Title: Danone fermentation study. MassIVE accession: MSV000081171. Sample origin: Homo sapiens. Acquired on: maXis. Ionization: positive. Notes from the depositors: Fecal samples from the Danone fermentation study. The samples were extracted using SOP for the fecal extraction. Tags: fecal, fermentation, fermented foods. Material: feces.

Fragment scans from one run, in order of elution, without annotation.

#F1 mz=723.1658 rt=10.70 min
81.0292[177]
87.0419[220]
117.0873[99]
175.1299[132]
186.1218[130]
229.1430[99]
258.1634[163]
316.2120[88]
334.8838[89]
495.2682[105]
685.4356[999]
686.4309[356]
719.4828[124]
719.9906[173]
720.4893[166]
720.7431[84]
721.5029[337]
723.1658[325]

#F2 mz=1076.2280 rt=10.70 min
87.0426[60]
117.0862[38]
145.0900[54]
226.9489[50]
337.1027[65]
365.2115[41]
802.9067[75]
822.9501[43]
1048.2369[44]
1052.7323[75]
1053.2472[60]
1053.7434[41]
1054.2543[74]
1073.2566[272]
1073.7466[390]
1074.0839[41]
1074.2528[259]
1076.2299[999]

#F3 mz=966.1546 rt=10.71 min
157.1269[81]
204.9696[81]
297.1850[92]
331.1935[78]
366.9172[72]
503.0096[78]
572.4317[75]
706.1368[111]
759.5116[75]
882.3762[92]
883.5907[81]
961.6696[200]
962.1747[245]
962.6655[92]
963.1870[170]
963.6826[281]
964.1795[111]
966.1629[999]

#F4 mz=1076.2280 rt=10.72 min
87.0422[53]
200.1210[25]
233.1744[22]
449.8782[24]
475.2973[41]
598.8469[22]
617.9005[23]
649.3988[22]
995.2012[25]
1038.3231[25]
1047.7135[25]
1048.2081[29]
1052.7297[65]
1053.7316[54]
1073.2476[125]
1073.7537[250]
1074.2618[168]
1076.2280[999]

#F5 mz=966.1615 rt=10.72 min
77.9858[75]
215.1680[86]
233.1711[75]
319.7403[77]
546.3345[79]
803.2225[88]
861.2638[70]
922.6375[163]
924.2393[86]
961.1473[95]
961.6608[200]
962.3292[82]
962.6794[121]
963.0690[79]
963.1875[86]
963.6993[235]
964.1011[100]
966.1600[999]

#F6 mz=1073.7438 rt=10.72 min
81.0281[252]
87.0406[536]
337.1123[698]
372.2391[268]
487.3237[244]
545.3682[244]
624.4095[276]
777.5356[276]
893.7114[325]
900.6072[235]
969.5228[276]
1025.5886[292]
1039.1672[252]
1052.7249[568]
1053.2247[552]
1053.7255[235]
1070.0945[260]
1073.7526[999]

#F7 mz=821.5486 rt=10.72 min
87.0427[123]
99.0742[108]
145.0821[126]
316.1971[148]
331.2110[116]
548.8569[106]
684.4497[126]
786.0381[128]
786.5396[219]
802.8887[164]
803.2136[189]
803.5555[161]
806.2014[133]
817.5580[128]
818.4616[111]
818.5807[335]
819.8926[264]
821.5550[999]

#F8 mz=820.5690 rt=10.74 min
87.0421[811]
99.0791[386]
117.0895[465]
200.1210[406]
203.1235[623]
226.9479[891]
303.2341[376]
382.7373[396]
685.4261[505]
734.5013[406]
763.3261[514]
802.8641[505]
816.5588[999]
817.0912[465]
817.4481[386]
817.6689[406]
818.5807[870]
818.9415[495]

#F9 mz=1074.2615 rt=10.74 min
87.0436[274]
145.0910[141]
203.1284[259]
233.1694[180]
393.2305[121]
400.3182[121]
418.2260[145]
533.3237[165]
778.9672[121]
812.2404[121]
893.6060[125]
910.9986[145]
1053.2168[219]
1068.3821[137]
1070.1656[184]
1071.7700[243]
1072.2697[153]
1074.2554[999]

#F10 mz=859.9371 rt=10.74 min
100.0794[598]
409.7741[562]
421.9557[794]
467.2988[812]
467.8181[544]
496.8284[615]
525.8557[820]
563.3760[669]
583.8879[472]
611.9112[500]
737.4937[571]
757.5102[633]
780.5387[482]
803.8818[464]
853.5821[633]
857.5668[633]
857.6335[999]
857.9697[464]

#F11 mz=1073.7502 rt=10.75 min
87.0434[916]
99.0769[201]
110.0127[183]
157.1040[183]
200.1167[195]
399.2454[183]
417.2482[201]
447.2966[195]
650.4099[230]
717.4498[201]
805.4631[207]
951.3840[189]
1052.7411[485]
1053.1710[189]
1055.6879[301]
1068.4835[189]
1071.8081[260]
1073.7511[999]

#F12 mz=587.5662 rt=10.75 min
90.9770[562]
156.0671[406]
213.1042[640]
216.9233[468]
243.2869[671]
249.1636[390]
335.1634[593]
354.8962[546]
365.1119[390]
474.5393[421]
539.4157[515]
572.3996[406]
577.1759[593]
584.4885[531]
584.5757[531]
584.8683[421]
585.4241[999]
585.5166[874]
